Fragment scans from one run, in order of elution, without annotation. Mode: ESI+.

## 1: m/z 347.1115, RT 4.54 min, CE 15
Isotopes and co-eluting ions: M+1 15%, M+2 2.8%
51.0151 7
66.9819 17
76.0548 16
79.9610 8
86.0745 17
97.0640 8
118.0701 8
131.8299 7
134.0600 7
158.0395 11
164.0008 8
164.0834 8
171.0798 9
188.0676 7
199.0200 8
199.2360 10
204.0623 7
210.0190 10
224.0356 8
224.0434 8
233.1250 9
259.7095 11
271.0583 100
289.1093 9
307.1242 7
311.6848 8
313.1429 9
331.1492 8

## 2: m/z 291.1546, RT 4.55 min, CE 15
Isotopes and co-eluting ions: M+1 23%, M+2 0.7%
91.0534 68
105.0333 57
120.0825 75
121.9819 88
123.0407 55
123.0480 70
123.1172 98
131.0882 53
132.9035 80
139.0569 60
140.0581 73
148.8101 65
151.9158 88
158.0819 52
161.1302 72
162.0159 58
165.0679 68
171.1116 72
173.1163 63
174.1252 72
181.9502 73
186.0113 57
186.9960 55
190.8748 57
198.1296 53
222.9203 78
235.0611 100
249.8742 58

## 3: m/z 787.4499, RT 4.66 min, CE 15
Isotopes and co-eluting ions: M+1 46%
127.0394 100
136.0754 58
161.0965 38
169.0623 36
172.1080 34
197.1039 53
229.1127 35
230.0780 31
251.8394 31
256.1878 61
272.0678 37
312.1338 31
322.9988 38
423.1662 38
447.1870 59
467.2229 34
477.0143 45
526.6265 72
551.5339 46
598.5688 31
605.3041 39
618.3199 72
632.7949 50
682.6462 41
716.3247 44
724.3445 32
749.2891 92
781.3802 45

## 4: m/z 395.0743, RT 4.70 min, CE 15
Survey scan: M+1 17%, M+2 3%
92.0551 14
124.0843 19
165.0007 13
181.0082 17
182.0607 14
200.0595 14
218.0355 13
220.0792 100
220.1477 16
221.0395 16
221.0526 12
235.0311 15
235.1206 20
264.0502 12
271.1521 15
289.1875 15
290.1936 14
293.1317 14
294.0302 14
294.9828 13
297.9758 13
309.0078 24
311.8521 12
315.0220 65
337.1476 15
369.1982 13
377.2281 16
390.7256 13

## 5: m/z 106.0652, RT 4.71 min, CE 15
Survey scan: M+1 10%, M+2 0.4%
106.0658 100

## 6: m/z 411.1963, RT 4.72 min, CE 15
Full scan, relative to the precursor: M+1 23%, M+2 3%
94.0737 38
101.0372 49
121.1018 58
124.0755 71
131.9228 42
149.9737 44
151.0737 65
161.0654 47
187.9947 46
188.1071 91
189.1097 39
217.8372 42
222.1163 39
223.0421 44
226.0276 36
228.1532 36
235.1517 41
235.1630 100
235.1679 41
239.0555 68
239.0619 66
249.1102 38
273.0442 50
304.0984 39
320.7582 62
331.0785 44
350.1231 37
365.2219 39

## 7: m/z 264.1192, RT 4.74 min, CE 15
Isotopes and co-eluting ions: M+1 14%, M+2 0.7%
68.0767 56
80.0503 36
90.0340 42
98.8547 44
106.9291 31
109.0644 27
118.8946 45
133.0976 37
144.0794 41
151.1093 54
151.1160 68
152.1033 45
155.0931 34
156.0497 33
163.1153 30
165.1380 32
168.0918 28
198.0884 29
204.0819 30
207.1011 27
208.0631 52
233.2520 33
247.1381 37
247.7600 62
250.1117 42
252.0371 32
253.0952 52
264.1165 100

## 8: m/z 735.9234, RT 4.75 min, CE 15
86.0962 61
185.1628 38
198.1204 36
213.1543 61
226.1153 45
237.0752 36
241.1329 52
242.1523 75
251.1921 36
287.0667 38
392.8695 42
449.1674 35
469.4207 37
483.7850 44
555.6048 40
556.6924 35
572.2953 42
580.7110 44
585.6511 36
596.3021 45
604.8339 64
605.3211 52
605.8209 58
613.8289 100
658.8132 63
661.3677 80
661.8711 60
670.8721 49

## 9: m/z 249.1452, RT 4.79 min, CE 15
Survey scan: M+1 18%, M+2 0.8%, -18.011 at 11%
82.9584 59
91.0546 100
105.0697 52
110.9720 39
117.0697 73
132.9039 60
133.1020 66
133.9098 41
137.0320 36
140.9127 65
141.0664 40
143.0878 53
145.1034 44
149.9028 61
149.9088 84
150.9140 52
151.1019 61
152.0502 47
160.0442 35
164.9996 54
169.9199 48
180.0786 41
181.0433 35
183.1158 47
194.0404 35
207.1212 41
208.1671 69
221.1058 38

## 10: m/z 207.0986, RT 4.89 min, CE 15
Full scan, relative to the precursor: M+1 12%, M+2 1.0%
53.0297 61
55.8930 52
60.0485 59
65.9383 49
78.9182 48
92.0989 57
106.0746 46
106.1111 61
108.9388 61
110.0939 55
110.9745 61
115.0559 50
118.0666 80
119.0508 83
135.9215 51
137.1361 51
145.8806 91
150.9182 66
155.0845 100
161.0987 49
164.1423 85
165.8481 51
169.1016 49
176.1397 51
188.0611 54
188.0858 52
194.7802 51
205.0147 52

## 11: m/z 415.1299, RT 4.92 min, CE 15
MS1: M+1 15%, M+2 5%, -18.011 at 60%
86.9751 42
125.0074 100
128.8955 42
137.1061 44
143.0865 45
149.0613 77
152.0052 41
153.0516 65
163.9945 41
164.8735 46
173.0066 42
181.0434 44
184.0712 46
191.1445 90
195.1332 42
201.0538 41
205.9558 68
241.0831 46
248.2764 48
249.0885 42
278.0055 85
278.1210 51
292.9931 61
294.0789 45
306.9825 44
326.3090 42
346.0965 55
388.7986 52

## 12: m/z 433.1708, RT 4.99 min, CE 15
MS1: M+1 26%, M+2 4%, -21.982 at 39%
137.0673 3
148.0052 1
157.0995 1
160.9923 1
176.9602 1
194.9878 1
199.0179 2
201.0328 2
208.0352 3
211.8350 2
212.9464 2
213.0821 1
220.0373 1
226.0151 2
231.0090 2
247.0352 2
255.0334 2
259.8057 1
274.1066 2
301.2113 2
315.0195 3
315.0255 2
320.0835 4
332.3571 2
341.8251 2
416.6919 2
418.1530 2
433.1704 100

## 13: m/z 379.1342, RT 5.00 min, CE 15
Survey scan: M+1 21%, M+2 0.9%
107.0515 19
115.0501 14
120.0843 11
121.0000 15
134.9879 16
140.9717 12
148.0889 15
164.1063 14
172.0858 23
176.1407 13
178.8975 12
190.0867 12
195.0681 28
208.0602 11
209.0841 17
216.0720 25
235.1268 26
237.1235 13
239.0628 24
253.1549 12
277.9877 12
289.0495 14
293.1584 14
294.0376 18
301.0642 22
364.1049 17
365.1921 12
379.1346 100

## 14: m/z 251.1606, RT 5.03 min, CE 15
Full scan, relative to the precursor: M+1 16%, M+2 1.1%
56.0544 41
81.8950 45
90.9785 37
103.0855 76
105.0711 52
106.8937 41
120.0811 43
127.0561 57
128.0640 40
129.0719 53
144.0588 78
149.9063 43
150.9134 44
151.9030 48
155.0464 100
165.1721 36
187.0743 53
190.0873 67
190.9338 54
194.0379 59
197.0604 36
198.0242 53
200.1059 38
201.8721 60
218.7605 48
228.9935 54
239.8386 45
251.1602 69

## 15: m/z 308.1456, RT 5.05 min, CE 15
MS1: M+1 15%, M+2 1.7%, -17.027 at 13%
85.9692 7
114.0452 13
117.0672 13
130.0793 12
144.8702 12
146.0260 7
149.9071 21
160.1132 10
172.0814 16
183.0470 7
184.8864 12
186.1307 7
192.8682 19
197.0931 8
202.0235 9
207.0707 9
209.8730 47
210.0141 8
215.1236 11
223.0703 21
223.2001 10
227.8842 30
234.1475 9
238.0677 22
245.8955 12
251.1232 100
252.1297 11
308.1476 99

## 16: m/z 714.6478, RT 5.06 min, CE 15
198.1223 97
234.1488 56
243.2164 62
266.0989 59
269.1325 85
309.8113 61
326.6640 54
375.1771 62
396.1960 95
417.9626 63
438.1937 53
453.2090 91
468.0318 54
491.5926 63
499.2433 65
504.1831 65
568.3122 53
570.2891 54
586.6930 49
620.2894 65
655.6320 59
669.6810 53
669.9585 85
681.5746 54
687.9454 90
705.0265 52
709.3585 100
714.6572 71

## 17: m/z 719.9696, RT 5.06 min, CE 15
72.0816 37
86.0980 69
120.0057 44
226.1557 43
271.0530 41
302.1165 39
309.8805 36
346.1730 37
369.1458 42
388.7220 66
397.7582 37
417.0516 37
425.4757 54
475.2476 65
511.8447 44
581.2585 47
584.8128 39
599.7531 89
668.3449 64
669.3284 58
672.7422 51
673.6378 55
698.8973 39
701.3616 58
711.3818 42
711.4407 41
714.3001 100
717.6226 50

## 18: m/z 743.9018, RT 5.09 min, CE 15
115.8661 56
141.1049 85
201.1237 69
212.0894 72
280.2032 56
312.1302 55
336.8261 56
394.0532 71
430.6823 67
454.7967 61
468.0091 59
483.2659 58
485.5589 100
490.2542 70
496.7906 65
498.7513 74
498.7630 81
525.9642 63
542.3518 56
547.7763 59
587.8991 64
597.7397 65
699.9845 69
702.2941 59
702.4467 89
708.6389 73
728.8635 87
742.1843 77

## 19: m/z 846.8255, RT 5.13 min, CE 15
129.1040 26
155.1211 27
174.0611 29
235.1175 31
269.1314 26
279.1581 40
409.1119 36
415.1623 32
455.1944 25
470.2546 28
509.6202 30
526.6030 44
548.9960 26
563.2449 31
563.7405 34
574.2571 28
592.6788 100
600.3184 59
635.9770 41
665.3084 34
698.8161 32
745.4113 25
755.8745 34
775.4717 29
792.1952 28
806.5010 42
824.6876 42
839.9073 55

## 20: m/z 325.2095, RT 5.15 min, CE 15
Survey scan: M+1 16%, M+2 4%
70.0646 18
98.9756 16
105.0688 26
119.0868 100
144.9715 19
147.9877 27
156.0682 17
158.1090 31
176.0121 24
177.0769 22
181.0694 26
195.1902 17
196.0974 24
206.1227 21
206.9970 34
207.1879 21
209.0824 21
209.8709 37
209.8761 26
212.0352 21
220.1714 35
225.0837 27
227.8806 18
234.0697 23
245.8956 17
271.0080 22
287.0138 28
294.1895 17

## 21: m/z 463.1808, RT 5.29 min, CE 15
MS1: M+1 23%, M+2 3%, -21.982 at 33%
86.0949 48
119.0078 75
121.0485 45
121.0658 57
123.0427 40
140.9856 52
148.1123 64
150.0636 37
153.0025 54
157.0630 45
195.0640 49
198.0612 43
221.0813 37
247.1290 42
258.1226 100
271.0925 43
287.0508 48
289.0652 66
291.1546 66
294.1689 66
321.1966 46
339.2107 40
366.1162 52
367.8363 39
376.1229 64
401.1022 46
417.3327 42
445.2053 52

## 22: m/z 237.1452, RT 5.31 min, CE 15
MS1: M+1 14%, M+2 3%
55.9343 33
66.8905 36
94.8694 42
105.9190 33
133.1007 67
135.0793 28
136.9220 27
139.0558 34
150.9131 31
151.1807 29
153.9352 35
155.0374 33
156.9544 37
158.0185 43
159.1193 26
165.0709 30
166.0757 66
179.0946 27
179.2013 28
189.8290 30
192.0478 35
194.8472 38
208.1830 81
209.0987 37
218.2449 29
223.8722 37
232.8595 29
237.1425 100

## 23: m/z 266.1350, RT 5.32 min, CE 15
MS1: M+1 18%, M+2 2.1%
96.9606 45
108.9628 43
120.9744 91
121.0652 74
122.0814 84
132.0246 57
135.0844 41
149.0852 62
157.0163 93
159.1773 61
166.0516 46
172.9983 70
176.0596 100
181.0640 45
181.0969 52
182.9332 41
187.0381 45
192.0108 54
192.9098 64
219.0813 53
221.1461 75
223.0717 95
223.1350 52
237.1295 61
244.7797 45
249.0518 52
253.0478 48
266.1377 88

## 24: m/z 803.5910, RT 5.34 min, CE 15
86.0970 50
110.0726 44
115.0507 42
120.0467 41
129.1034 66
170.0486 38
177.0560 35
284.1242 37
430.1654 39
467.1909 34
537.2817 48
564.2539 64
607.8589 38
608.1941 42
611.2344 54
632.7838 47
658.2974 45
712.0010 69
723.8492 35
727.8541 81
758.5602 47
780.3263 100
780.8062 45
782.1904 40
785.5057 53
787.2250 51
791.5685 36
797.3742 42

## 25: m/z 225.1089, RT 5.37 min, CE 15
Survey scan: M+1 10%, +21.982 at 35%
66.0326 100
75.0584 58
78.8969 65
92.0588 49
99.9501 47
102.9911 67
112.0798 100
116.0473 46
121.1475 72
123.1608 51
132.9691 70
141.1239 65
142.0792 63
153.9907 91
154.1609 53
157.1402 56
164.0475 51
165.0652 46
166.9255 75
167.0677 54
176.8847 46
184.9914 54
184.9993 51
192.0539 53
196.0513 54
216.9579 79
217.2690 51
223.0642 58

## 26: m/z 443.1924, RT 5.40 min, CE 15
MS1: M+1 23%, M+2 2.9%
137.0263 8
149.0273 5
153.0237 9
163.0422 15
167.0373 9
179.0379 16
181.0496 5
181.0543 9
205.0521 13
223.0630 89
224.0670 17
241.0740 100
242.0781 14
244.0912 10
259.0872 7
443.1933 32

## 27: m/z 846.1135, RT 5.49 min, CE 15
156.0882 50
659.3163 31
666.9327 33
718.4447 27
760.9357 49
771.0389 47
793.6586 48
795.9853 30
797.4124 61
803.8377 77
804.3760 53
805.5526 55
810.9857 34
815.4336 68
815.9086 30
816.3393 36
817.7639 36
818.4874 34
821.8195 27
822.0795 50
824.7607 26
827.5172 40
831.3456 52
834.4995 31
834.5684 100
834.8770 30
838.2474 40
842.2448 40

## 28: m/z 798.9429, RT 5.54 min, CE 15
67.9971 41
84.0810 67
123.1616 37
129.1025 94
672.2441 40
719.2025 36
726.7761 75
733.6081 39
754.3615 38
755.7716 76
758.6096 53
763.2324 66
766.7591 41
767.5451 48
767.9615 59
768.0465 55
770.0887 48
771.8667 69
774.2451 43
777.3378 45
782.3823 38
785.6501 38
791.7142 36
792.5814 100
793.2474 42
794.3217 77
795.0715 47
796.2158 61

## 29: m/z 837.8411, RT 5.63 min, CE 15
84.0814 71
129.1019 100
136.0748 81
576.5226 41
620.5922 97
681.3273 46
748.1542 51
753.6482 44
758.9130 60
759.5585 46
762.0549 45
771.4828 51
778.5049 48
783.9440 45
786.5028 45
793.3248 43
802.0010 51
802.2394 44
803.6121 88
811.1720 77
814.4694 90
817.8138 62
825.6439 51
827.0405 59
829.0718 51
830.1687 43
832.2276 42
834.3983 45

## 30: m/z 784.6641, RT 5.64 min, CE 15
84.0807 70
129.1018 97
136.0759 75
391.8645 29
605.8466 55
626.3323 40
691.4214 33
691.9285 28
710.9890 34
720.9742 30
728.6728 44
737.8286 37
752.8763 45
755.0983 34
761.3159 28
763.6121 39
763.6830 48
767.1793 29
767.9034 57
769.5182 31
774.2050 32
776.0305 59
776.5489 31
777.9075 85
779.0399 100
779.6151 59
782.7487 37
783.0223 34

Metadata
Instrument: Waters SYNAPT G2-S
